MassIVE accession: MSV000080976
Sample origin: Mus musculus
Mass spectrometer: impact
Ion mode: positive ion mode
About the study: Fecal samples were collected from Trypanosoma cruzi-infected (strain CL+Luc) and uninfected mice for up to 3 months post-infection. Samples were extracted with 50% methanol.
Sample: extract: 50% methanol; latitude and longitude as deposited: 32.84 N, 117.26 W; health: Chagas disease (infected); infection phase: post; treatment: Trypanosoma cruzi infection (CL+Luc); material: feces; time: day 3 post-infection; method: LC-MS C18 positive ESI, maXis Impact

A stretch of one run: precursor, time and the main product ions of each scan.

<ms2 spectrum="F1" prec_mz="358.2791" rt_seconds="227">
<mz>86.1008 87.1035 105.0732 109.1057 110.0750 145.1038 147.1227 151.1137 199.1835 245.1890</mz>
<intensity>100 9 8 7 7 5 5 10 28 7</intensity>
</ms2>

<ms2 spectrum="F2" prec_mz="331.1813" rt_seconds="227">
<mz>109.1049 137.0999 171.1205 241.1980 251.1826 259.1538 259.2071 260.1575 269.1927 287.2026</mz>
<intensity>6 10 5 9 13 100 5 12 26 13</intensity>
</ms2>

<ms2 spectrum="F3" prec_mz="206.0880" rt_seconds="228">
<mz>118.0693 128.0529 129.0540 132.0478 146.0633 147.0663</mz>
<intensity>4 32 4 10 100 7</intensity>
</ms2>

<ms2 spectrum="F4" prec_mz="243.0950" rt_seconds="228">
<mz>130.0678 145.0790 170.0740 172.0896 173.0930 198.0684 199.0717 200.0832 216.0793 217.0824</mz>
<intensity>12 21 30 100 7 85 8 13 63 5</intensity>
</ms2>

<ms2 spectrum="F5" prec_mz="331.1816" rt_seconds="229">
<mz>137.0989 171.1198 211.1510 241.1955 251.1816 259.1533 259.2072 260.1578 269.1921 287.2029</mz>
<intensity>11 9 11 21 19 100 8 10 34 17</intensity>
</ms2>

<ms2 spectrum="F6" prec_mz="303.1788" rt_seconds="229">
<mz>95.0883 119.0902 120.0844 123.1161 124.0784 138.0955 147.1192 180.1049 257.1321 286.0501</mz>
<intensity>8 12 10 9 15 14 10 100 11 10</intensity>
</ms2>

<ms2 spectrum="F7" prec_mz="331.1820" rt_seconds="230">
<mz>93.0744 119.0898 137.0971 241.1958 251.1810 259.1533 259.2086 260.1575 269.1922 287.2030</mz>
<intensity>9 9 8 10 10 100 8 10 10 8</intensity>
</ms2>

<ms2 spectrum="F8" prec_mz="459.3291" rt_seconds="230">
<mz>86.1003 110.0744 120.0846 136.0429 136.0787 162.1151 187.1468 215.1407 245.1874 303.1347</mz>
<intensity>27 11 10 36 11 14 100 24 12 11</intensity>
</ms2>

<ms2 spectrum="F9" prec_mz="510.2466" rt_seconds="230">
<mz>120.0841 188.0370 215.1292 260.0585 273.1681 331.2097 357.2264 358.2339 376.1410 434.1851</mz>
<intensity>28 24 28 36 48 35 100 21 27 26</intensity>
</ms2>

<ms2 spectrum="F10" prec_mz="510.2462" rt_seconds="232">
<mz>120.0833 188.0376 215.1273 260.0592 273.1701 318.1010 331.2106 357.2251 376.1427 434.1834</mz>
<intensity>31 22 41 48 45 25 42 100 27 26</intensity>
</ms2>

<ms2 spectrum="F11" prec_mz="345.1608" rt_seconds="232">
<mz>116.0732 147.1185 149.0971 159.0920 166.0915 273.1332 274.1369 287.1495 309.0890 327.1017</mz>
<intensity>9 7 7 10 7 100 10 14 7 14</intensity>
</ms2>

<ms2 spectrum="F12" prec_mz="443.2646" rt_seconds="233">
<mz>86.1010 107.0522 130.1255 206.1195 207.1241 277.1914 278.1768 279.1788 295.2032 296.2071</mz>
<intensity>6 10 26 100 13 9 23 6 38 8</intensity>
</ms2>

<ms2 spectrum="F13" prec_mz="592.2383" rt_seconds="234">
<mz>126.0248 209.1348 210.1391 333.2220 334.2241 343.1657 351.2336 458.2370 476.2467 477.2492</mz>
<intensity>23 100 24 63 18 49 55 26 74 24</intensity>
</ms2>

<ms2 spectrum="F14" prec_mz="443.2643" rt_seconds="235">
<mz>107.0523 130.1252 149.0626 206.1198 207.1228 277.1926 278.1762 279.1797 295.2031 296.2048</mz>
<intensity>16 25 4 100 16 9 21 4 41 8</intensity>
</ms2>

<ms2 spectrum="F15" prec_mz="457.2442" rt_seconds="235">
<mz>86.1003 107.0516 126.0943 143.1209 144.1049 206.1197 229.1560 291.1716 292.1556 309.1830</mz>
<intensity>16 18 28 14 29 100 58 14 20 48</intensity>
</ms2>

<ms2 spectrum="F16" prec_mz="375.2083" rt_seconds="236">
<mz>121.1033 273.1622 303.1788 304.1828</mz>
<intensity>3 3 100 14</intensity>
</ms2>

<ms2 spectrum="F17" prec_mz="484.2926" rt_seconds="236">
<mz>107.0528 110.0754 206.1196 207.1228 277.1925 318.2188 319.2097 336.2298 337.2310 484.2998</mz>
<intensity>10 8 100 19 20 52 14 46 10 22</intensity>
</ms2>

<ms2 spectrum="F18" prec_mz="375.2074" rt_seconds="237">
<mz>81.0730 107.0886 121.1052 131.0857 173.1351 210.1292 245.1388 303.1792 304.1827 317.1923</mz>
<intensity>4 7 5 3 4 4 5 100 15 3</intensity>
</ms2>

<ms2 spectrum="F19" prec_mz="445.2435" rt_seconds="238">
<mz>72.0853 137.0628 138.0659 179.0734 250.1461 251.1493 267.1728 268.1756</mz>
<intensity>7 76 7 14 100 18 68 13</intensity>
</ms2>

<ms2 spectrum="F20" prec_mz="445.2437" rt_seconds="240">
<mz>72.0842 137.0629 138.0665 179.0731 206.1205 207.1221 250.1463 251.1491 267.1729 268.1749</mz>
<intensity>8 74 6 17 14 7 100 19 78 11</intensity>
</ms2>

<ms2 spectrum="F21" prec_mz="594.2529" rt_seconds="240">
<mz>126.0252 208.0658 227.1448 335.2386 336.2421 353.2488 460.2524 461.2556 478.2629 479.2665</mz>
<intensity>16 23 13 72 19 21 58 19 100 29</intensity>
</ms2>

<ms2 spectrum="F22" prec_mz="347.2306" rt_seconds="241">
<mz>105.0732 145.1053 147.1196 157.1042 159.1200 228.0499 273.1689 274.1727 329.2132 345.1902</mz>
<intensity>6 9 8 5 8 11 100 12 6 86</intensity>
</ms2>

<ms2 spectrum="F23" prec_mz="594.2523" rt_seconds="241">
<mz>126.0247 208.0661 227.1450 335.2382 336.2413 353.2484 460.2524 461.2551 478.2625 479.2657</mz>
<intensity>20 28 17 79 22 22 65 21 100 29</intensity>
</ms2>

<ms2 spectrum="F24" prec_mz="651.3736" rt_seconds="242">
<mz>264.1246 282.1359 311.1767 339.1710 341.1877 359.1975 369.1822 377.2078 387.1921 482.2657</mz>
<intensity>65 42 47 44 58 100 49 38 69 36</intensity>
</ms2>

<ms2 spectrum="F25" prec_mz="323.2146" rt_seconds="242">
<mz>93.0724 103.0786 105.0753 109.1008 126.0598 131.0735 133.1062 138.0970 164.0759 182.1198</mz>
<intensity>8 25 8 9 8 100 9 8 12 13</intensity>
</ms2>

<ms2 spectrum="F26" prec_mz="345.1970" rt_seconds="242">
<mz>273.1692 274.1713</mz>
<intensity>100 11</intensity>
</ms2>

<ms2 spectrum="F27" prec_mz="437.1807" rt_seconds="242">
<mz>133.0888 206.1204 348.0848 349.0740 366.0980 378.0984 379.1019 420.1484 421.1462 437.1798</mz>
<intensity>8 14 7 11 10 100 30 36 8 8</intensity>
</ms2>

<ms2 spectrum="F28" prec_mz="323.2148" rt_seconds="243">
<mz>59.0549 85.0689 103.0790 105.0742 119.0903 131.0729 132.0766 133.1024 135.1208 149.0803</mz>
<intensity>11 7 28 5 5 100 10 5 6 5</intensity>
</ms2>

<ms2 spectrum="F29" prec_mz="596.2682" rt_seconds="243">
<mz>126.0250 208.0662 227.1454 319.2437 337.2541 338.2572 462.2681 463.2714 464.2684 480.2776</mz>
<intensity>16 13 13 14 46 13 100 31 7 9</intensity>
</ms2>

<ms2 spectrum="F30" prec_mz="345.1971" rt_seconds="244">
<mz>273.1692 274.1717</mz>
<intensity>100 11</intensity>
</ms2>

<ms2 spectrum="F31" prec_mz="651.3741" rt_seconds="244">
<mz>229.1568 264.1248 282.1359 339.1715 341.1882 359.1981 369.1836 377.2094 387.1917 482.2663</mz>
<intensity>34 60 56 41 62 100 42 40 68 35</intensity>
</ms2>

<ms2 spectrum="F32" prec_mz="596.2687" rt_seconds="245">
<mz>126.0253 208.0663 227.1455 319.2439 337.2544 338.2578 462.2687 463.2719 464.2692 480.2790</mz>
<intensity>16 12 13 15 48 13 100 31 7 8</intensity>
</ms2>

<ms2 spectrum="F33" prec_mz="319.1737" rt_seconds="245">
<mz>131.0737 134.0635 135.0686 136.0776 148.0789 149.0836 166.0896 176.0732 194.0839 195.0876</mz>
<intensity>10 21 11 7 100 18 73 11 64 10</intensity>
</ms2>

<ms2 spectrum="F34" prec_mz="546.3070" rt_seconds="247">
<mz>108.0149 126.0270 152.0410 166.0563 180.0360 238.0768 239.0788 240.0737</mz>
<intensity>19 5 17 14 27 100 12 4</intensity>
</ms2>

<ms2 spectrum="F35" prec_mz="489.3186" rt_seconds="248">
<mz>86.1006 116.0732 120.0836 229.1570 233.1668 234.1699 261.1621 262.1657 345.1449 349.1400</mz>
<intensity>34 24 52 24 100 24 64 12 8 8</intensity>
</ms2>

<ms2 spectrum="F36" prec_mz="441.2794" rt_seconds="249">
<mz>117.0381 126.0268 131.0739 137.0647 145.0310 177.0569 178.0603 206.1188 250.1442 267.1728</mz>
<intensity>4 4 10 5 50 100 12 4 14 16</intensity>
</ms2>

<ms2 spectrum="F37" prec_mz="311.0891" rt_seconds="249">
<mz>92.0534 108.0479 154.0639 155.0713 156.0145 156.0798 157.0823 173.0612 218.0255 245.1056</mz>
<intensity>21 39 11 7 39 100 6 8 8 11</intensity>
</ms2>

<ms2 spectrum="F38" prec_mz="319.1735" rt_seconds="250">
<mz>124.0788 134.0625 135.0708 136.0787 148.0787 149.0831 166.0890 176.0736 194.0838 195.0867</mz>
<intensity>7 20 8 8 100 12 61 19 77 6</intensity>
</ms2>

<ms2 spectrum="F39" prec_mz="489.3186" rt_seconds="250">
<mz>86.1002 116.0740 120.0843 229.1562 233.1669 234.1698 261.1620 262.1646 345.1457 349.1405</mz>
<intensity>28 25 53 30 100 18 50 9 17 11</intensity>
</ms2>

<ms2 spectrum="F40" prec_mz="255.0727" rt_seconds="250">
<mz>91.0578 119.0521 137.0260 153.0723 171.0844 181.0682 199.0779 200.0816 227.0721 237.0573</mz>
<intensity>14 9 69 23 9 41 100 12 54 22</intensity>
</ms2>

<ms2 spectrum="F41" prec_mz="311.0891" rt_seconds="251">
<mz>92.0532 108.0477 154.0638 155.0730 156.0145 156.0802 157.0828 173.0618 218.0242 245.1055</mz>
<intensity>25 42 11 9 37 100 6 10 7 13</intensity>
</ms2>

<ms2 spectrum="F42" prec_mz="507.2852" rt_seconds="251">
<mz>126.0254 144.1052 175.1515 185.1361 203.1454 221.1562 346.1696 381.2772 382.2612 383.2647</mz>
<intensity>44 17 13 15 25 55 12 17 100 25</intensity>
</ms2>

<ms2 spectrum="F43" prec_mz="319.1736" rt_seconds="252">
<mz>108.0842 126.0942 136.0793 148.0790 150.0944 166.0887 168.1049 178.0891 194.0838 196.0991</mz>
<intensity>51 27 78 79 100 54 62 30 61 26</intensity>
</ms2>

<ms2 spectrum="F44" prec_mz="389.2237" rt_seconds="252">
<mz>317.1952 318.1990 371.2626</mz>
<intensity>100 16 3</intensity>
</ms2>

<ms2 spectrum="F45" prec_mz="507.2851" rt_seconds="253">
<mz>85.0333 126.0254 144.1052 175.1516 185.1350 203.1458 221.1558 381.2774 382.2603 383.2633</mz>
<intensity>18 49 21 17 19 30 50 18 100 29</intensity>
</ms2>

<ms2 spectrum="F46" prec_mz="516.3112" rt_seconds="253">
<mz>126.0250 159.1202 161.1359 208.0661 319.2452 337.2541 355.2649 462.2675 463.2711 480.2780</mz>
<intensity>100 22 25 20 25 67 27 75 23 22</intensity>
</ms2>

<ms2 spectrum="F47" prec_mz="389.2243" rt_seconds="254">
<mz>109.1053 119.0876 121.1037 133.1056 135.1205 137.0978 147.1197 317.1953 318.1999 331.2099</mz>
<intensity>5 5 6 4 3 4 4 100 16 4</intensity>
</ms2>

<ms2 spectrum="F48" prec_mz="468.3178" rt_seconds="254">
<mz>86.1031 110.0747 120.0843 156.0801 157.0826 180.1048 344.1750 345.1776 422.3027 466.2915</mz>
<intensity>6 59 8 100 7 11 13 7 15 16</intensity>
</ms2>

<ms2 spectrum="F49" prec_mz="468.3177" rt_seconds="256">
<mz>86.1005 110.0746 120.0843 156.0798 157.0825 157.1369 199.1837 344.1769 422.3056 466.2919</mz>
<intensity>12 58 6 100 10 8 6 8 8 8</intensity>
</ms2>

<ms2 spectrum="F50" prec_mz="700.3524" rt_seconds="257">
<mz>301.1570 408.1606 450.1706 451.1760 452.1792 573.2361 574.2444 575.2524 576.2605 698.3225</mz>
<intensity>10 8 100 67 15 21 19 30 27 69</intensity>
</ms2>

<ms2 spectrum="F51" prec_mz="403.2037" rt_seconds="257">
<mz>120.0841 121.1060 273.1693 331.1753 332.1776 345.1892 357.1606</mz>
<intensity>4 4 8 100 14 9 4</intensity>
</ms2>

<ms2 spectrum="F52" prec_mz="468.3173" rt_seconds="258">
<mz>109.1043 110.0748 111.0777 156.0799 157.0817 180.1048 277.2194 422.3019 423.3023 466.2937</mz>
<intensity>5 63 4 100 8 7 4 21 7 5</intensity>
</ms2>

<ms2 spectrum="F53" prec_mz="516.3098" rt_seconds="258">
<mz>126.0250 136.0786 159.1206 161.1354 229.1580 319.2436 337.2538 355.2652 462.2694 480.2767</mz>
<intensity>100 36 27 19 17 25 47 26 48 22</intensity>
</ms2>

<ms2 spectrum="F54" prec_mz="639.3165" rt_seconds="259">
<mz>120.0848 345.1463 346.1496 347.1551 470.2333 471.2349 472.2442 514.2220</mz>
<intensity>4 100 29 8 10 6 12 6</intensity>
</ms2>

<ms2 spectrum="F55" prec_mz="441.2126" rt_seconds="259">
<mz>117.0364 145.0312 146.0348 149.0627 177.0572 178.0603 265.1565</mz>
<intensity>3 32 3 3 100 11 8</intensity>
</ms2>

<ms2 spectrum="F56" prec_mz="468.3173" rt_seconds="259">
<mz>86.1013 110.0744 111.0797 156.0797 157.0824 159.0951 342.1585 422.3022 423.3027 466.2938</mz>
<intensity>4 58 5 100 9 4 4 10 5 5</intensity>
</ms2>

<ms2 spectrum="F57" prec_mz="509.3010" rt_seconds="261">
<mz>85.0318 126.0250 144.1051 259.1930 297.2079 330.1722 348.1853 383.2933 384.2755 385.2792</mz>
<intensity>22 46 15 33 17 16 12 20 100 29</intensity>
</ms2>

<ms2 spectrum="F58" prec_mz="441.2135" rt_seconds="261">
<mz>117.0368 131.0731 145.0317 149.0610 177.0570 178.0608 251.1801 265.1567 269.1913 315.1982</mz>
<intensity>6 6 28 4 100 13 7 8 19 6</intensity>
</ms2>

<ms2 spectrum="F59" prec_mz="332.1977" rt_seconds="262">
<mz>107.0883 173.1352 191.1458 201.1286 211.0775 212.0832 253.0879 254.0950 271.0961 272.1020</mz>
<intensity>9 16 11 12 100 18 71 12 33 9</intensity>
</ms2>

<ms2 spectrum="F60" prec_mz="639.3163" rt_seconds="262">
<mz>345.1461 346.1514 347.1594 406.1271 470.2303 471.2351 472.2463 473.2488 477.2015 514.2237</mz>
<intensity>100 34 14 4 10 8 30 6 3 4</intensity>
</ms2>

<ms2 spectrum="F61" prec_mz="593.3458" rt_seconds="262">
<mz>343.1671 344.1732 345.1766 466.2350 467.2418 468.2500 469.2564 591.3190</mz>
<intensity>100 59 11 7 7 12 9 21</intensity>
</ms2>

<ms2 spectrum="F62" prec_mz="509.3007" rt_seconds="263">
<mz>85.0328 126.0250 180.1046 195.1783 255.1721 259.1944 330.1754 384.2772 385.2789 471.2850</mz>
<intensity>33 38 20 18 47 34 19 100 42 17</intensity>
</ms2>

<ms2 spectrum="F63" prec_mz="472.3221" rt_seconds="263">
<mz>86.1000 103.0790 131.0735 156.0790 180.1046 199.1830 351.1891 405.2437 469.3111 470.3179</mz>
<intensity>14 18 100 14 16 11 14 32 19 16</intensity>
</ms2>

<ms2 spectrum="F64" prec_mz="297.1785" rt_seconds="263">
<mz>110.0638 124.0782 125.0868 126.0939 136.0778 164.0743 211.1267 212.1320 271.1438 285.1623</mz>
<intensity>33 67 48 18 26 49 31 20 24 100</intensity>
</ms2>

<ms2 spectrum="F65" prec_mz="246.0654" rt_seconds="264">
<mz>166.0683 167.0757 182.0628 194.0609 204.0506 212.0725 213.0783 228.0497 229.0538 230.0466</mz>
<intensity>4 5 13 6 6 10 5 100 10 5</intensity>
</ms2>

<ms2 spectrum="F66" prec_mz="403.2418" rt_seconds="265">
<mz>273.1662 283.0988 331.2109 332.2141 333.2135</mz>
<intensity>3 4 100 14 3</intensity>
</ms2>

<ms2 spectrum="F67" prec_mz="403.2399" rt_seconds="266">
<mz>331.2104 332.2137</mz>
<intensity>100 15</intensity>
</ms2>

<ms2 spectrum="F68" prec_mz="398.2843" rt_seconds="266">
<mz>103.0788 107.0892 117.0950 121.1037 131.0736 132.0749 149.0994 263.0798 331.2128 344.2611</mz>
<intensity>24 7 8 6 100 8 7 6 22 7</intensity>
</ms2>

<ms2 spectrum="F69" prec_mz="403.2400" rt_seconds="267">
<mz>331.2106 332.2141</mz>
<intensity>100 18</intensity>
</ms2>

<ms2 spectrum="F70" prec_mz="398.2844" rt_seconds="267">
<mz>103.0789 117.0933 131.0734 132.0765 331.2107 361.2847</mz>
<intensity>17 3 100 6 19 3</intensity>
</ms2>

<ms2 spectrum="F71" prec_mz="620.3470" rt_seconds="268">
<mz>250.1109 373.1771 374.1813 464.2205 465.2254 466.2342 467.2392 468.2494 589.3027 591.3182</mz>
<intensity>15 77 13 42 36 100 36 21 26 34</intensity>
</ms2>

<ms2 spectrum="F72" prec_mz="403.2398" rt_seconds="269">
<mz>331.2104 332.2139</mz>
<intensity>100 18</intensity>
</ms2>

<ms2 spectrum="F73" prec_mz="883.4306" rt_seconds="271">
<mz>315.1348 323.0929 324.0963 422.1611 439.1868 440.1907 493.1981 589.2543 617.2498 618.2529</mz>
<intensity>13 72 14 15 50 14 9 20 100 41</intensity>
</ms2>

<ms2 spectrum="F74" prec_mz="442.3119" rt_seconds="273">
<mz>103.0791 111.0579 131.0730 137.0626 140.1114 147.1209 177.0581 250.1489 353.2489 375.2362</mz>
<intensity>26 14 100 29 16 14 12 13 11 37</intensity>
</ms2>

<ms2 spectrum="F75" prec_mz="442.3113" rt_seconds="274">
<mz>103.0782 130.0896 131.0730 137.0626 145.1045 157.1043 228.0461 250.1477 267.1765 375.2353</mz>
<intensity>35 9 100 21 9 11 11 11 9 29</intensity>
</ms2>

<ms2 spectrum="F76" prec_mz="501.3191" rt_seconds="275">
<mz>98.0998 116.0735 132.0833 134.0990 217.1724 218.1759 229.1564 245.1667 246.1694 273.1610</mz>
<intensity>30 17 12 14 50 12 11 100 22 57</intensity>
</ms2>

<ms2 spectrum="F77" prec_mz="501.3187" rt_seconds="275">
<mz>86.1005 98.0999 116.0738 132.0835 134.0989 217.1720 245.1668 246.1701 273.1611 274.1650</mz>
<intensity>11 30 20 15 21 53 100 18 48 10</intensity>
</ms2>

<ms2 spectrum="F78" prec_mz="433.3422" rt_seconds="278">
<mz>107.0891 151.1148 162.1152 188.0378 228.0499 229.0575 230.0612 240.1082 413.3079 417.0943</mz>
<intensity>4 3 10 6 79 100 14 4 3 5</intensity>
</ms2>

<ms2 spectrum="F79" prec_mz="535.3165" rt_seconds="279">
<mz>85.0328 121.1047 126.0251 144.1049 249.1868 374.2025 409.3069 410.2909 411.2952 462.2685</mz>
<intensity>16 12 44 17 35 10 16 100 29 14</intensity>
</ms2>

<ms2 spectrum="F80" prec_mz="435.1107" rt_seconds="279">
<mz>124.0407 137.0614 146.0301 188.0347 216.1088 228.0506 229.0567 230.0603 231.0551 397.3105</mz>
<intensity>3 3 4 4 4 86 100 17 4 3</intensity>
</ms2>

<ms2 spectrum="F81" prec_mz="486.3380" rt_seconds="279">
<mz>121.1042 131.0735 152.0737 180.1046 331.1674 332.1730 359.1606 360.1668 371.2593 419.2624</mz>
<intensity>12 42 16 14 47 13 100 35 17 17</intensity>
</ms2>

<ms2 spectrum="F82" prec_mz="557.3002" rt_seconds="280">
<mz>137.0628 148.0071 192.1046 305.1880 333.1815 373.1987 432.2768 498.2128 554.2455 555.2469</mz>
<intensity>18 77 100 36 22 16 18 21 74 34</intensity>
</ms2>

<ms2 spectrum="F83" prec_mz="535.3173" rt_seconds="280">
<mz>85.0322 121.1048 126.0255 133.1042 144.1053 249.1873 409.3089 410.2913 411.2970 463.2876</mz>
<intensity>16 14 47 12 19 43 17 100 22 30</intensity>
</ms2>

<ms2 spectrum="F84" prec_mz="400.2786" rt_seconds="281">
<mz>85.0320 107.0900 119.0889 123.0840 137.0993 144.1036 175.1507 185.1357 203.1454 221.1558</mz>
<intensity>66 21 40 23 35 30 46 35 54 100</intensity>
</ms2>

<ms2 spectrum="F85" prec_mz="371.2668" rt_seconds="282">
<mz>107.0885 133.1040 145.1040 147.1198 157.1048 159.1199 161.1348 259.1703 353.2489 355.2647</mz>
<intensity>36 38 66 43 42 51 36 41 100 46</intensity>
</ms2>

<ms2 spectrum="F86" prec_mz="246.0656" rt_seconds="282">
<mz>158.0627 159.0280 160.0779 169.0550 174.0393 175.0450 202.0346 203.0421 204.0494 228.0495</mz>
<intensity>67 20 29 52 18 18 100 52 50 56</intensity>
</ms2>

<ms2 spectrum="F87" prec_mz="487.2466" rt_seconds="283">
<mz>121.1046 159.1198 259.1712 335.2375 353.2490 354.2529 359.1606 371.2588 372.2638 373.2658</mz>
<intensity>5 5 7 10 38 13 6 100 33 4</intensity>
</ms2>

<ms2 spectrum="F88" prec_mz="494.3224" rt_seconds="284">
<mz>157.0676 165.0585 245.1560 258.1879 287.1666 312.1978 313.1848 330.2089 331.0846 376.2126</mz>
<intensity>13 14 21 14 31 100 31 55 13 24</intensity>
</ms2>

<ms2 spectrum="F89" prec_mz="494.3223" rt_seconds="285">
<mz>109.1045 136.0786 245.1579 258.1888 287.1658 312.1977 313.1873 330.2074 331.0818 376.2140</mz>
<intensity>18 15 23 18 40 100 30 56 46 15</intensity>
</ms2>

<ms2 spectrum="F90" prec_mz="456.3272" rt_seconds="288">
<mz>85.0686 103.0792 117.0939 131.0733 132.0762 156.0800 175.1364 189.1136 389.2513 454.3258</mz>
<intensity>3 17 7 100 10 4 4 7 37 5</intensity>
</ms2>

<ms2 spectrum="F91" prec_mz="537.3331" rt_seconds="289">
<mz>85.0325 126.0247 144.1044 287.2222 325.2372 358.2052 376.2161 411.3217 412.3067 413.3098</mz>
<intensity>26 42 17 22 11 16 12 13 100 29</intensity>
</ms2>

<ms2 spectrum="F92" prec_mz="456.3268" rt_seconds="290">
<mz>103.0785 117.0936 131.0731 132.0765 175.1358 189.1143 389.2513 454.3257</mz>
<intensity>21 6 100 8 3 5 53 3</intensity>
</ms2>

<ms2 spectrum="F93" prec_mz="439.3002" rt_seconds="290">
<mz>85.0319 103.0788 123.0477 131.0723 132.0778 137.0623 277.1817 308.0673 351.0867 382.3212</mz>
<intensity>13 25 25 100 8 40 16 17 10 8</intensity>
</ms2>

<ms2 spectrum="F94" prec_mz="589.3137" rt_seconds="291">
<mz>299.1397 346.1933 348.2079 392.1971 406.2124 421.2361 464.2186 465.2249 466.2317 467.2363</mz>
<intensity>11 8 18 13 15 19 100 92 56 13</intensity>
</ms2>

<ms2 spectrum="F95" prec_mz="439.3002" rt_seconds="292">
<mz>103.0788 123.0469 131.0733 132.0764 137.0628 250.1451 277.1809 308.0692 351.0881 422.1619</mz>
<intensity>24 19 100 10 96 10 17 41 23 9</intensity>
</ms2>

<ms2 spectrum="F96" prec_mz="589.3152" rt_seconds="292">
<mz>299.1414 346.1924 348.2083 392.1995 406.2129 421.2370 464.2186 465.2250 466.2330 467.2366</mz>
<intensity>19 8 20 11 17 22 100 92 92 21</intensity>
</ms2>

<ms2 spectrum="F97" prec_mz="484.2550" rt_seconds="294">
<mz>121.1041 131.0735 159.1195 271.2050 287.0590 345.1469 359.1620 360.1647 481.1122 482.3631</mz>
<intensity>6 17 7 6 15 20 100 28 14 8</intensity>
</ms2>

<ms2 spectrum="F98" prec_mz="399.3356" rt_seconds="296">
<mz>109.1045 145.1038 147.1191 159.1198 161.1350 171.1204 213.1666 227.1813 381.3170 382.3198</mz>
<intensity>24 44 29 39 21 29 41 23 100 26</intensity>
</ms2>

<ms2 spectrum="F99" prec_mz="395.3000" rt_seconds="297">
<mz>147.0832 151.0782 163.0779 175.0782 245.1909 273.1855 330.2441 359.2704 360.2571 377.2820</mz>
<intensity>58 46 53 45 55 57 99 94 52 100</intensity>
</ms2>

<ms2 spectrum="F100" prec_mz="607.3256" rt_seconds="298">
<mz>148.0785 166.0890 167.0927 168.1047 180.1042 273.1619 291.1717 293.1877 480.2125 482.2288</mz>
<intensity>36 100 13 14 8 21 36 12 7 9</intensity>
</ms2>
